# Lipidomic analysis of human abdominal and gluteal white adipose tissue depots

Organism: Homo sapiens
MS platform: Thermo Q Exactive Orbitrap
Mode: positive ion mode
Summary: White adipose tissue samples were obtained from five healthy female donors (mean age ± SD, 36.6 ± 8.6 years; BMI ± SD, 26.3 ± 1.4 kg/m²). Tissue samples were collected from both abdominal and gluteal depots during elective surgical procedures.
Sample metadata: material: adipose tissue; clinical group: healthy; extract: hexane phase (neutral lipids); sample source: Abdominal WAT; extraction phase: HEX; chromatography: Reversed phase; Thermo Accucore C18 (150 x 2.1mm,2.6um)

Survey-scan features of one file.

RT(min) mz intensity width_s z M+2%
20.86 848.903 1.8e6 13 - -
20.91 796.740 6.2e8 13 1 16
20.91 952.832 4.4e7 31 1 21
20.91 523.473 1.2e7 16 1 9
20.91 869.701 2.2e6 21 1 -
20.91 804.746 1.9e6 24 1 -
20.95 801.695 1.0e7 16 1 19
20.95 906.757 4.7e6 29 - -
20.95 796.801 2.6e6 10 - -
20.99 950.817 2.1e7 13 1 -
20.99 834.754 8.7e6 16 1 -
20.99 887.789 4.0e6 24 - -
20.99 912.800 3.5e6 26 - -
20.99 857.775 1.7e6 26 - -
21.04 926.817 1.9e8 16 1 -
21.04 914.817 4.7e7 23 1 25
21.04 862.856 2.8e6 13 - -
21.04 930.833 2.2e6 16 - -
21.08 862.787 9.7e8 16 1 18
21.08 867.741 2.5e7 18 1 21
21.08 978.848 5.9e6 26 1 32
21.08 931.773 5.0e6 16 1 20
21.08 563.504 4.7e6 21 1 -
21.08 883.716 2.6e6 13 1 -
21.08 589.519 2.0e6 18 1 -
21.12 810.755 9.4e7 16 1 16
21.12 860.770 1.3e7 16 1 -
21.12 832.776 5.7e6 21 1 -
21.12 935.729 1.9e6 16 - -
21.12 882.791 1.8e6 34 1 -
21.17 924.801 1.8e7 13 1 -
21.17 893.757 1.1e7 13 1 18
21.17 780.745 7.9e6 16 1 14
21.17 808.738 7.5e6 10 1 -
21.17 917.829 3.1e6 29 - -
21.17 815.711 2.9e6 13 1 -
21.17 888.711 2.4e6 13 - -
21.21 888.802 3.5e8 29 1 21
21.21 841.726 2.3e7 13 1 16
21.21 806.760 7.1e6 24 1 9
